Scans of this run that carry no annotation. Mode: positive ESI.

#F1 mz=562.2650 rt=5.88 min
VERY STRONG (>50%)	489.2361	562.2664
STRONG (15-50%)	85.0273	85.0633	311.1879	329.1972	473.2419	489.7361
MEDIUM (4-15%)	111.0436	129.0567	147.0658	185.0148	213.1101	287.0756	293.1817	312.1966	325.2081	480.2358	487.2621	488.2278	490.2488	498.2490

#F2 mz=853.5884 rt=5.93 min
VERY STRONG (>50%)	853.5859
MEDIUM (4-15%)	849.6251
WEAK (<4%)	176.0323	184.0722	288.9307	308.9156	365.9801	371.1007	394.3735	438.9469	483.3145	508.7202	515.3871	534.0522	542.2753	561.2878	580.1080	623.0610	794.0311	801.7587	819.0200	844.1697

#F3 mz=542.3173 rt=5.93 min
VERY STRONG (>50%)	483.2515	542.3226
STRONG (15-50%)	104.1069	146.9850
MEDIUM (4-15%)	105.0960	123.0769	166.0557	184.0739	265.9674	267.9922	307.2758	331.0351	359.2276	381.2195	403.2011	453.2063	484.1931	484.2304	525.4301	526.5720	539.3199	540.3257

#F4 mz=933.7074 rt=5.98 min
VERY STRONG (>50%)	355.2166	635.4557
STRONG (15-50%)	337.2066	356.2198	636.4607
MEDIUM (4-15%)	243.0923	261.1024	319.1956	338.2094	343.2218	373.2259	637.4644
WEAK (<4%)	231.1169	262.1046	320.1974	339.1930	357.2214	374.2294	637.3977	638.4667	639.4374	641.4687

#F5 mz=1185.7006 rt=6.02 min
VERY STRONG (>50%)	311.2228	329.2314
STRONG (15-50%)	183.1734	330.2367	475.2971	476.2951
MEDIUM (4-15%)	95.0873	109.1038	111.0456	129.0551	165.1652	181.1610	239.0942	255.2271	257.1030	273.2416	293.1274	312.2280	419.3006	439.2673	583.4694	893.5781

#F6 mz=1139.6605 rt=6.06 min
VERY STRONG (>50%)	283.1912	301.2016
STRONG (15-50%)	155.1427	302.2076
MEDIUM (4-15%)	111.0428	156.1512	239.0790	255.2359	257.1019	273.2439	284.1933	383.2767	411.2406	429.2440	447.2618	511.3322	683.4713	701.4801
WEAK (<4%)	303.2056	401.2881	419.3062	547.3459

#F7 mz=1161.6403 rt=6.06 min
VERY STRONG (>50%)	1161.6381
MEDIUM (4-15%)	283.1922	569.3354	615.2972
WEAK (<4%)	129.0560	148.0673	155.1434	227.0961	283.1624	293.1227	301.1985	329.2176	398.2077	453.2391	525.3079	703.3596	854.9319	1015.5626	1016.5822	1046.2115	1132.1190	1159.6405

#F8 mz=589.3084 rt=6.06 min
VERY STRONG (>50%)	299.1378	301.1558
STRONG (15-50%)	180.1029	464.2182	516.2778	587.2852	589.3086
MEDIUM (4-15%)	85.0264	124.0943	155.1426	181.1083	203.0184	213.1060	300.1423	301.1024	303.1763	329.1998	343.1641	344.1694	361.2242	466.2420	559.8062

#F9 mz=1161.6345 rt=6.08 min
VERY STRONG (>50%)	1161.6456
MEDIUM (4-15%)	179.0727	211.0710	283.2032	301.1999	302.1292	302.2026	311.2235	356.2322	480.2571	540.0369	604.2967	745.4484	817.3849	1015.6051	1033.0762	1075.9243	1157.6788
WEAK (<4%)	214.0694	335.2037	642.0892	1017.9012

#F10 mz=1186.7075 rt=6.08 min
VERY STRONG (>50%)	311.2214	329.2308
STRONG (15-50%)	183.1742	255.2339	330.2364	475.2993
MEDIUM (4-15%)	129.0569	177.0548	239.0934	257.1041	273.2412	293.1213	312.1970	312.2238	331.2406	385.1523	418.3763	419.2983	439.2783	567.3100	585.3435	621.3466

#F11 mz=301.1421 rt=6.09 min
VERY STRONG (>50%)	301.1394
MEDIUM (4-15%)	111.0426	115.0719	133.0686	133.0849	141.1703	161.1313	161.9836	179.1417	184.0726	195.0828	210.9565	217.1903	237.2403	242.0425	244.1140	256.9637	261.1678	282.2924	290.1614	294.2070	299.2577

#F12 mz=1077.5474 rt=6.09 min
VERY STRONG (>50%)	1077.5454
MEDIUM (4-15%)	129.0544	217.1110	931.4833	1074.5997
WEAK (<4%)	83.0210	200.1002	221.0353	240.0977	249.0919	257.0220	266.1790	363.1604	460.3014	480.0273	515.3154	569.3228	589.2389	785.4401	843.4300	884.9370	993.9733

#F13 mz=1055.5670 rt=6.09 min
VERY STRONG (>50%)	199.0971	217.1069
STRONG (15-50%)	111.0446	363.1607	384.2878
MEDIUM (4-15%)	83.0489	129.0530	147.0686	200.0985	218.1099	327.1426	331.2393	365.2739	383.2803	401.2971	441.2870	443.7023	599.3475	643.3233	745.4377	858.8854	891.4787

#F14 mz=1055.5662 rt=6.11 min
VERY STRONG (>50%)	199.0970	217.1077
STRONG (15-50%)	363.1623
MEDIUM (4-15%)	111.0431	147.0575	200.1008	257.1019	259.1267	311.2214	384.2783	401.3004	441.2839	457.4948	473.2223	529.3257	547.3423	591.3549	609.4224	739.0750	745.4416	794.3109	1038.0249

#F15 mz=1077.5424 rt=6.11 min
VERY STRONG (>50%)	1077.5420
STRONG (15-50%)	217.1067
MEDIUM (4-15%)	104.1103	155.0720	156.0376	214.1551	221.1174	227.1172	227.1406	312.1914	331.0183	491.1165	516.3189	546.2365	805.4002	805.9615	823.3363	865.5665	929.9528	932.4859	971.6187	1074.6301

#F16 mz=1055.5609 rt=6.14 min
VERY STRONG (>50%)	199.0966	217.1079
STRONG (15-50%)	363.1646
MEDIUM (4-15%)	111.0444	147.0638	200.1006	218.1133	239.0916	327.1484	345.1557	383.2831	401.2907	509.2234	529.3402	547.3408	599.3868	745.4401	746.4398
WEAK (<4%)	293.1234	301.1277	363.1049	511.3327

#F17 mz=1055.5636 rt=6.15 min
VERY STRONG (>50%)	199.0968	217.1072
MEDIUM (4-15%)	111.0435	155.0712	200.1003	218.1090	327.1452	345.1512	363.1634	365.2694	383.2775	401.2880	745.4422
WEAK (<4%)	83.0488	129.0553	239.0933	364.1693	402.2896	511.3295	529.3367	547.3379	599.3798

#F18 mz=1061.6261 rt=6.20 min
VERY STRONG (>50%)	1061.6239
STRONG (15-50%)	104.1069	184.0718	329.2375	460.2424	915.5627	1059.6268
MEDIUM (4-15%)	97.0277	105.1128	130.0602	295.2256	311.2223	419.2876	441.2817	452.1738	496.3423	518.3209	587.3465	733.6463	916.5670	1036.5930	1058.6235

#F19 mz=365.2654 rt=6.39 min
VERY STRONG (>50%)	365.2693
MEDIUM (4-15%)	85.0614	133.9789	135.1117	137.1280	149.0232	165.0944	176.9626	182.1208	199.1467	217.0979	221.1848	231.2087	239.7891	257.2191	263.8211	363.2254

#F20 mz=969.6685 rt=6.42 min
VERY STRONG (>50%)	969.6644
MEDIUM (4-15%)	104.1041	192.9780	218.9308	224.9374	243.1077	298.1301	461.2560	494.0309	496.3361	528.9248	542.3285	649.1503	748.3524	768.5256	821.4915	869.7484	874.2265	898.1915	965.0605	965.7208	966.7371

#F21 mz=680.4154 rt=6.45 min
VERY STRONG (>50%)	337.1071
STRONG (15-50%)	338.1066	538.5434
MEDIUM (4-15%)	89.0593	144.0315	184.0768	244.1148	355.1504	366.3077	453.3351	470.7629	485.2672	493.2424	494.2729	513.7271	538.4901	621.3700	631.4053	632.3975	677.4078	677.5660	678.4054

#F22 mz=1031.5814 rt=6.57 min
VERY STRONG (>50%)	1031.5774
MEDIUM (4-15%)	104.1042	138.1274	160.9977	237.2104	269.1335	275.0305	304.2129	311.1400	337.1052	373.1680	377.1751	401.0291	447.2813	486.1674	526.2844	544.3368	570.2565	585.3228	634.4494	1009.9743	1029.6147

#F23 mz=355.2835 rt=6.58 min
VERY STRONG (>50%)	355.2802
MEDIUM (4-15%)	77.0081	131.0742	131.0874	139.0496	169.0356	184.1336	225.2227	233.1008	266.1971	266.2960	278.2845	287.1547	287.9548	288.1880	320.2832	321.2996	338.3062	353.2648
WEAK (<4%)	121.1034	230.1353	353.2364

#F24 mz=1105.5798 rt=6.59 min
VERY STRONG (>50%)	1105.5757
MEDIUM (4-15%)	227.1304	245.1377	537.2729	959.5190	1102.6121
WEAK (<4%)	153.0561	238.1467	255.1635	346.9125	360.9321	391.2001	402.2804	407.2973	459.2103	491.2555	603.0403	930.4822	960.5225	1098.1920	1101.6268	1102.6565

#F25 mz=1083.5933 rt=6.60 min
VERY STRONG (>50%)	227.1287	245.1404
STRONG (15-50%)	246.1437	391.1956	773.4958
MEDIUM (4-15%)	111.0423	147.0675	153.1812	213.1084	228.1283	237.2260	355.1759	374.1914	383.2770	401.2856	402.3081	529.3483	610.4059	627.4147	645.4158	774.4803	1065.5969

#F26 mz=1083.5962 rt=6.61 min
VERY STRONG (>50%)	227.1289	245.1399
STRONG (15-50%)	99.0806
MEDIUM (4-15%)	190.0022	245.1098	246.1509	279.9839	303.2402	327.1389	338.1104	373.2046	377.1811	385.1518	391.1788	401.2839	511.3178	628.4100	753.9642	757.2290	773.4651	775.4597	983.4700

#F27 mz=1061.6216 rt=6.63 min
VERY STRONG (>50%)	1061.6250
STRONG (15-50%)	587.3379
MEDIUM (4-15%)	169.0068	239.0919	258.0968	261.8606	315.1104	323.2740	329.2298	374.1917	441.2842	442.2832	443.3028	630.4208	669.3793	703.3641	734.3917	789.3998	929.9707	1058.5066
WEAK (<4%)	129.0514	490.1571

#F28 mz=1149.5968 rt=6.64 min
VERY STRONG (>50%)	1149.6094
MEDIUM (4-15%)	127.1138	255.1576	273.1687	297.1737	568.8185	1003.5466	1146.6547
WEAK (<4%)	273.2275	274.1717	315.1059	315.1789	348.9656	402.3128	420.2498	451.2335	458.0232	669.7675	802.5127	871.0552	929.5512	1145.6456

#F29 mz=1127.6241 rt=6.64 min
VERY STRONG (>50%)	255.1609	273.1712
STRONG (15-50%)	127.1094	256.1639	274.1735	383.2816	419.2246
MEDIUM (4-15%)	83.0481	109.1047	111.0453	129.0570	147.0635	221.0759	237.2216	347.1462	384.2744	401.2874	563.3450	655.4435	673.4290	819.4943	1109.6057

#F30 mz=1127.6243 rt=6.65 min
VERY STRONG (>50%)	255.1594	273.1702
MEDIUM (4-15%)	127.1124	129.0546	237.2225	256.1646	257.1047	274.1750	365.2719	383.2807	401.2921	419.2170	511.3362	801.5021
WEAK (<4%)	131.0508	147.0634	255.2353	347.2545	402.2858	420.2304	529.3463	1109.6079

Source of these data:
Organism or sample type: Homo sapiens
Mass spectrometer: impact
This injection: material: feces; extract: ethanol-water (9:1); time: day 12; method: C18 reverse phase, ESI positive, Maxis Impact HD; clinical group: healthy
Data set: Malawi Legume Study
Keywords: Stool, metabolomics
